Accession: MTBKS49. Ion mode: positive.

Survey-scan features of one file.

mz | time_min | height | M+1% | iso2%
272.276 | 15.42 | 7.2e1 | - | -
655.273 | 15.42 | 7.1e1 | - | -
381.261 | 15.42 | 4.9e1 | - | -
675.436 | 15.42 | 4.3e1 | - | -
589.246 | 15.42 | 3.9e1 | - | -
843.478 | 15.42 | 9.0e1 | 60 | -
640.286 | 15.42 | 4.1e1 | - | -
720.443 | 15.42 | 3.8e1 | - | -
850.573 | 15.42 | 3.6e1 | - | -
644.264 | 15.42 | 3.5e1 | - | -
623.287 | 15.43 | 9.4e1 | - | -
765.458 | 15.44 | 9.4e1 | - | -
626.452 | 15.44 | 5.0e1 | - | -
391.289 | 15.44 | 4.7e1 | - | -
515.343 | 15.44 | 4.3e1 | - | -
543.399 | 15.44 | 3.6e1 | - | -
752.479 | 15.45 | 1.2e2 | - | -
806.537 | 15.45 | 1.1e2 | - | -
762.481 | 15.45 | 1.0e2 | - | -
740.520 | 15.45 | 7.2e1 | - | -
861.550 | 15.45 | 6.6e1 | 80 | -
723.419 | 15.45 | 4.7e1 | - | -
754.518 | 15.45 | 4.6e1 | - | -
483.262 | 15.45 | 3.8e1 | - | -
431.232 | 15.45 | 3.1e1 | - | -
793.495 | 15.46 | 7.1e1 | - | -
643.267 | 15.46 | 5.9e1 | - | -
282.282 | 15.46 | 4.7e1 | - | -
847.492 | 15.46 | 3.6e1 | - | -
245.882 | 15.46 | 3.5e1 | - | -
461.338 | 15.46 | 3.2e1 | - | -
270.283 | 15.46 | 3.0e1 | - | -
643.456 | 15.47 | 5.0e1 | - | -
867.400 | 15.47 | 3.6e1 | - | -
139.989 | 15.47 | 3.1e1 | - | -
677.362 | 15.48 | 9.0e1 | - | -
712.447 | 15.48 | 8.9e1 | - | -
243.884 | 15.48 | 6.0e1 | - | -
766.477 | 15.48 | 5.9e1 | - | -
457.329 | 15.48 | 4.5e1 | - | -
758.578 | 15.48 | 4.3e1 | - | -
700.437 | 15.48 | 3.6e1 | - | -
713.356 | 15.48 | 3.6e1 | - | -
717.392 | 15.48 | 1.1e2 | - | -
714.473 | 15.48 | 1.0e2 | 61 | -
417.338 | 15.48 | 5.3e1 | 31 | -
737.471 | 15.48 | 5.1e1 | - | -
465.353 | 15.48 | 3.0e1 | - | -
758.439 | 15.49 | 6.4e1 | - | -
724.476 | 15.49 | 5.5e1 | - | -
859.449 | 15.49 | 3.9e1 | - | -
229.142 | 15.49 | 3.5e1 | - | -
853.457 | 15.49 | 3.3e1 | - | -
742.505 | 15.50 | 9.1e1 | - | -
701.428 | 15.50 | 7.4e1 | - | -
697.397 | 15.50 | 7.0e1 | - | -
404.224 | 15.50 | 5.4e1 | - | -
545.418 | 15.50 | 4.9e1 | - | -
846.479 | 15.50 | 4.6e1 | - | -
473.318 | 15.50 | 4.1e1 | - | -
663.386 | 15.51 | 7.7e1 | - | -
702.465 | 15.51 | 6.5e1 | - | -
262.251 | 15.51 | 4.8e1 | - | -
417.344 | 15.51 | 4.0e1 | - | -
747.461 | 15.52 | 1.3e2 | - | -
685.281 | 15.52 | 1.0e2 | - | -
714.480 | 15.52 | 1.0e2 | - | -
672.427 | 15.52 | 8.5e1 | - | -
741.460 | 15.52 | 8.0e1 | - | -
584.431 | 15.52 | 3.8e1 | - | -
190.958 | 15.52 | 3.4e1 | - | -
707.450 | 15.53 | 1.2e2 | 56 | -
674.443 | 15.53 | 9.0e1 | - | -
740.510 | 15.53 | 7.7e1 | - | -
689.433 | 15.53 | 4.7e1 | - | -
359.231 | 15.53 | 3.4e1 | - | -
759.555 | 15.53 | 3.3e1 | - | -
723.457 | 15.53 | 7.4e1 | - | -
743.495 | 15.53 | 6.4e1 | - | -
857.429 | 15.53 | 4.2e1 | - | -
673.290 | 15.53 | 3.8e1 | - | -
531.393 | 15.53 | 3.2e1 | - | -
608.292 | 15.53 | 3.0e1 | - | -
662.443 | 15.54 | 4.7e1 | - | -
505.386 | 15.54 | 4.5e1 | - | -
315.193 | 15.54 | 4.3e1 | - | -
963.614 | 15.54 | 3.9e1 | 76 | -
643.256 | 15.54 | 3.7e1 | - | -
632.408 | 15.55 | 9.0e1 | - | -
748.475 | 15.55 | 8.0e1 | - | -
736.487 | 15.55 | 6.1e1 | - | -
688.435 | 15.55 | 5.7e1 | - | -
715.461 | 15.55 | 5.6e1 | - | -
221.156 | 15.55 | 5.4e1 | - | -
658.418 | 15.55 | 5.4e1 | - | -
673.421 | 15.55 | 5.2e1 | - | -
666.413 | 15.55 | 4.9e1 | - | -
664.379 | 15.55 | 3.6e1 | - | -
722.470 | 15.56 | 9.8e1 | - | -
316.203 | 15.56 | 8.4e1 | - | -
